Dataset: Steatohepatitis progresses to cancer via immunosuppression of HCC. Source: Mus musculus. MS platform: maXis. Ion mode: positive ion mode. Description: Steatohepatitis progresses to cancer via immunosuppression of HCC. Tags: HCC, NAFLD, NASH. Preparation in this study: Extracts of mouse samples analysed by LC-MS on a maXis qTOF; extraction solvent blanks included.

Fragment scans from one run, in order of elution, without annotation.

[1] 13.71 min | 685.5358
169.0476 [1]
263.1626 [5]
264.1647 [1]
445.3620 [1]
485.3949 [1]
585.4501 [2]
682.5357 [1]
683.4678 [1]
683.5186 [9]
685.5378 [100]

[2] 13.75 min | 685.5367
101.0692 [1]
263.1620 [2]
376.2632 [1]
585.4543 [1]
587.4620 [1]
627.4953 [1]
682.5407 [2]
683.4431 [1]
683.5221 [9]
685.5378 [100]

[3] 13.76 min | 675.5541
115.0735 [5]
148.0891 [3]
366.2367 [4]
474.4115 [5]
583.6788 [4]
602.7708 [3]
672.0965 [4]
672.5260 [37]
673.5368 [60]
675.5498 [100]

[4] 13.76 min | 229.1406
119.9764 [9]
143.0888 [11]
176.1286 [18]
181.9749 [12]
184.8925 [9]
186.9841 [14]
213.1102 [8]
229.1416 [100]

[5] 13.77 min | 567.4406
173.0924 [17]
252.2719 [13]
258.1608 [29]
259.1641 [11]
264.2704 [27]
265.2723 [13]
546.5230 [31]
547.5316 [14]
565.4181 [97]
567.4405 [100]

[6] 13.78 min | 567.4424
258.1609 [14]
264.2686 [19]
265.2643 [7]
282.2815 [10]
310.3099 [5]
332.2689 [6]
546.5231 [29]
547.5239 [10]
565.4218 [47]
567.4370 [100]

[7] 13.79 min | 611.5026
263.1604 [5]
330.2522 [2]
331.2586 [5]
608.4097 [4]
608.4675 [3]
609.4850 [71]
611.4983 [100]

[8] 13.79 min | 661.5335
657.5421 [4]
658.5391 [7]
659.5225 [100]
661.5345 [38]

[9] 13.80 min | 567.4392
173.0936 [11]
258.1590 [21]
264.2727 [35]
265.2746 [9]
282.2813 [7]
332.2701 [8]
546.5231 [34]
547.5276 [11]
565.4254 [49]
567.4370 [100]

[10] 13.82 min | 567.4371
173.0938 [14]
258.1570 [48]
259.1635 [13]
264.2665 [71]
265.2726 [14]
332.2643 [14]
546.5239 [31]
547.5273 [16]
565.4233 [49]
567.4412 [100]

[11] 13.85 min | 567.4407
173.0954 [13]
252.2729 [4]
258.1646 [5]
264.2680 [19]
265.2701 [5]
528.5119 [6]
546.5244 [17]
547.5240 [9]
565.4224 [29]
567.4412 [100]

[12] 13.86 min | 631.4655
267.1340 [7]
324.1837 [8]
324.2080 [14]
560.4935 [10]
563.4467 [8]
613.5157 [10]
628.4968 [18]
629.4481 [8]
629.5101 [92]
631.4698 [100]

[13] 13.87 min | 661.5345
165.1650 [3]
263.1637 [8]
522.4317 [4]
525.4686 [7]
641.5451 [3]
657.5246 [5]
658.5379 [14]
659.4476 [3]
659.5234 [100]
661.5359 [77]

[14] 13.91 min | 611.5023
123.1164 [4]
223.1297 [8]
264.1706 [4]
608.1683 [16]
608.4135 [19]
608.4687 [9]
608.6595 [6]
609.1673 [4]
609.4865 [69]
611.4998 [100]

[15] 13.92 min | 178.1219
107.0899 [20]
118.9720 [6]
123.0943 [16]
133.0788 [9]
160.0771 [10]
178.1248 [100]

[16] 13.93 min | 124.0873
122.0997 [3]
124.0869 [100]

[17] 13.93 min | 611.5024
443.2092 [4]
495.3642 [4]
607.9118 [12]
608.1613 [12]
608.4190 [6]
608.4656 [12]
608.6602 [10]
609.0699 [4]
609.4851 [74]
611.4998 [100]

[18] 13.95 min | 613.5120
125.1361 [3]
194.2042 [3]
348.3082 [3]
406.3582 [3]
471.3788 [5]
567.2681 [3]
610.4285 [4]
610.4973 [19]
611.4977 [72]
613.5158 [100]

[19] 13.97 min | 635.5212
330.2527 [15]
512.3936 [6]
615.5232 [8]
628.4332 [6]
632.4621 [14]
632.4902 [13]
632.5331 [24]
633.1498 [6]
633.4863 [65]
635.5195 [100]

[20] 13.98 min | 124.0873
123.0420 [2]
123.0924 [15]
124.0360 [4]
124.0868 [100]

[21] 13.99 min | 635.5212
159.0402 [7]
289.2976 [6]
328.2365 [6]
615.5211 [7]
631.4611 [6]
632.4694 [24]
632.5340 [28]
633.1421 [9]
633.4835 [79]
635.5209 [100]

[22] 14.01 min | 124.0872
123.0515 [2]
123.0898 [15]
124.0414 [2]
124.0543 [2]
124.0871 [100]

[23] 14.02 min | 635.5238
293.1867 [6]
307.6809 [6]
328.2402 [12]
330.2473 [8]
423.7850 [6]
468.3357 [7]
632.4644 [19]
632.5206 [40]
633.4867 [100]
635.5183 [98]

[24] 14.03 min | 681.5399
89.1076 [7]
303.1996 [9]
374.2831 [7]
571.5212 [8]
583.4174 [9]
613.5095 [11]
678.5822 [9]
679.5247 [35]
679.6188 [8]
681.5372 [100]

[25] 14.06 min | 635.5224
160.0440 [5]
215.0993 [6]
283.0218 [5]
615.5424 [11]
632.4722 [10]
632.5311 [34]
633.1426 [5]
633.4329 [24]
633.4843 [85]
635.5216 [100]

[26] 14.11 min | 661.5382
263.1617 [3]
421.3656 [2]
461.3954 [2]
519.3962 [2]
587.5045 [2]
591.4686 [3]
658.4639 [2]
658.5434 [22]
659.5304 [22]
661.5380 [100]

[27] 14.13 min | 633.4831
116.9940 [7]
324.2007 [10]
409.2688 [5]
466.2998 [5]
565.4533 [6]
566.4478 [6]
630.5135 [16]
631.4623 [26]
631.5270 [95]
633.4825 [100]

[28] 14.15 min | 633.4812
117.0883 [6]
223.1315 [8]
324.2067 [5]
330.2498 [8]
615.5272 [6]
630.4003 [6]
630.5098 [27]
631.4648 [23]
631.5270 [93]
633.4827 [100]

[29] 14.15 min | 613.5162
93.0760 [3]
119.0477 [5]
162.0474 [3]
167.1091 [6]
223.1351 [4]
263.1539 [6]
610.4908 [12]
611.3758 [4]
611.4988 [100]
613.5146 [90]

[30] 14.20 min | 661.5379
223.1249 [1]
263.1624 [3]
461.4009 [1]
573.5209 [2]
591.4705 [2]
657.5350 [3]
657.5967 [1]
658.5443 [29]
659.5276 [15]
661.5366 [100]

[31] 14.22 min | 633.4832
227.0958 [6]
241.1232 [16]
267.1373 [7]
307.7075 [8]
324.2048 [13]
330.2520 [8]
519.1163 [10]
630.5124 [20]
631.5295 [62]
633.4853 [100]

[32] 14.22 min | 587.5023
77.0762 [6]
111.1157 [9]
283.2430 [7]
321.2932 [7]
433.4095 [7]
525.4654 [7]
571.5065 [25]
584.5718 [9]
585.4896 [47]
587.4977 [100]

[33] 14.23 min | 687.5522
263.1668 [2]
264.1741 [1]
447.3806 [2]
487.4059 [1]
545.4182 [1]
684.4137 [1]
684.5702 [2]
685.4246 [1]
685.5391 [12]
687.5536 [100]

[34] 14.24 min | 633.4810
241.1219 [13]
255.1352 [4]
267.1298 [4]
565.4604 [4]
630.5083 [8]
630.5526 [4]
631.4439 [17]
631.4729 [18]
631.5292 [66]
633.4832 [100]

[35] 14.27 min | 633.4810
207.1484 [5]
241.1205 [7]
293.1995 [5]
324.2085 [6]
630.3943 [5]
630.5131 [18]
631.4626 [20]
631.5269 [76]
631.6486 [5]
633.4805 [100]

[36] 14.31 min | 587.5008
193.1685 [5]
221.1441 [5]
263.1623 [5]
333.2766 [5]
337.1399 [6]
526.4653 [6]
571.5131 [16]
572.5035 [6]
585.4815 [24]
587.4990 [100]

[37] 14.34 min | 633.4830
101.0703 [4]
255.1362 [5]
324.1998 [7]
565.4603 [4]
567.4702 [3]
615.5757 [3]
630.5302 [8]
631.4649 [14]
631.5269 [35]
633.4823 [100]

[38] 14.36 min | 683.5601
263.1588 [9]
479.3070 [5]
487.4147 [4]
547.4363 [7]
587.4628 [8]
613.5005 [10]
675.6838 [6]
680.7173 [13]
681.5450 [34]
683.5560 [100]

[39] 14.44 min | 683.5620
210.9085 [7]
348.2578 [6]
439.2099 [6]
587.4650 [7]
607.3886 [7]
613.5023 [6]
663.4600 [15]
664.4544 [10]
681.5424 [32]
683.5593 [100]

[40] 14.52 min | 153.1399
96.0797 [6]
111.0959 [9]
137.0710 [5]
153.1384 [100]

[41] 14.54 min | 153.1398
108.0850 [3]
124.0864 [8]
148.8772 [13]
153.1371 [100]

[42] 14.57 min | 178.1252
121.0724 [9]
136.0944 [11]
136.1071 [13]
178.1227 [100]

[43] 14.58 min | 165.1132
107.0588 [9]
119.9735 [11]
123.0959 [8]
124.0894 [29]
125.0811 [8]
137.1062 [7]
138.0999 [6]
146.0912 [7]
148.0839 [23]
165.1163 [100]

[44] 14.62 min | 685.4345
204.0897 [2]
387.9030 [2]
418.7811 [3]
447.3931 [3]
651.4424 [2]
674.5742 [3]
682.1160 [3]
682.6735 [2]
683.5646 [6]
685.4326 [100]

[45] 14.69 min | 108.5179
87.0054 [90]
95.9791 [22]
96.0094 [100]
97.0136 [49]
98.0153 [48]

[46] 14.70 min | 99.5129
74.9981 [4]
87.0039 [12]
88.0046 [59]
89.0002 [6]
90.9482 [3]
92.9438 [4]
96.0110 [4]
97.0102 [100]
98.0043 [11]

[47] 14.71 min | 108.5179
86.0054 [22]
87.0063 [100]
88.0023 [12]
90.9480 [11]
95.9955 [13]
96.0112 [56]
97.0075 [26]
98.0135 [79]
101.0100 [13]
106.0139 [24]

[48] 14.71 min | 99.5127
78.9977 [5]
83.9966 [4]
87.0030 [30]
88.0055 [58]
89.0005 [8]
91.0126 [6]
92.9454 [3]
96.0121 [24]
97.0097 [100]
98.0065 [44]

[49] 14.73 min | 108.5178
78.0009 [8]
86.0073 [22]
87.0041 [96]
95.0121 [5]
96.0088 [100]
97.0136 [4]
98.0116 [15]
99.0137 [7]
101.0147 [3]
105.0154 [23]

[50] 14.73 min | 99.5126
87.0039 [100]
88.0030 [22]
89.0005 [4]
92.9506 [4]
96.0095 [93]
97.0101 [75]
98.0073 [10]

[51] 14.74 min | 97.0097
78.0000 [13]
87.0041 [100]
90.9469 [9]

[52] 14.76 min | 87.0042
85.9793 [16]
86.0059 [100]
87.0031 [47]

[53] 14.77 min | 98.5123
77.9995 [15]
86.0062 [4]
87.0046 [82]
88.0060 [5]
90.9472 [6]
95.0120 [8]
96.0093 [100]
97.0097 [20]

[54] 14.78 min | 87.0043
77.0009 [26]
85.0058 [22]
87.0029 [100]

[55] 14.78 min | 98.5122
78.0001 [3]
86.0066 [4]
87.0039 [89]
88.0035 [4]
90.9484 [7]
95.0122 [8]
96.0093 [100]
97.0085 [14]

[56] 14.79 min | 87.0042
77.0016 [14]
78.0027 [17]
85.0096 [16]
87.0043 [100]

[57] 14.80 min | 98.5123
77.9994 [8]
86.0067 [7]
87.0044 [100]
88.0038 [4]
90.9479 [8]
95.0135 [10]
96.0093 [97]
97.0105 [8]

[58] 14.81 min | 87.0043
77.0017 [100]
82.9788 [77]
84.0802 [74]
85.0037 [80]
87.0049 [94]

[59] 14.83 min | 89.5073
77.9992 [6]
86.0073 [11]
87.0043 [100]
88.0071 [3]

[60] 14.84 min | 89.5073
78.0000 [8]
86.0063 [10]
87.0044 [100]

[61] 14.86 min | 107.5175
86.0074 [100]
87.0047 [17]
95.0112 [49]
95.9846 [6]
98.0172 [11]
99.9477 [6]

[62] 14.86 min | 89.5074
77.9990 [5]
86.0065 [9]
87.0042 [100]

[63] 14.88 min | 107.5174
86.0055 [100]
87.0050 [37]
88.9532 [9]
90.9472 [5]
93.1166 [13]
95.0117 [65]
96.0126 [13]
99.0125 [11]
99.1167 [6]
105.0126 [14]

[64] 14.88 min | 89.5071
77.9985 [6]
86.0058 [7]
87.0036 [100]

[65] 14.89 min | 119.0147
74.9502 [29]
77.9411 [29]
90.9445 [52]
94.0135 [100]
94.9432 [37]
104.9347 [38]
119.0150 [95]

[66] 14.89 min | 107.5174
86.0067 [100]
86.8931 [10]
87.0038 [37]
87.0378 [5]
87.0665 [10]
95.0100 [31]
96.0130 [19]
97.9488 [8]

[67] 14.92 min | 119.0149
74.9504 [87]
94.9413 [100]
103.9553 [63]
109.0056 [90]
119.0134 [97]

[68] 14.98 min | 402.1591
97.0289 [12]
114.0387 [25]
114.0526 [15]
144.0671 [15]
160.0427 [100]
161.0905 [28]
163.1096 [16]
173.0689 [13]
333.0877 [14]
396.1542 [12]

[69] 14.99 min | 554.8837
98.0598 [16]
106.0658 [18]
143.0830 [26]
150.0602 [14]
160.0429 [65]
161.0925 [27]
201.0673 [35]
259.0726 [23]
333.0901 [34]
554.8882 [100]
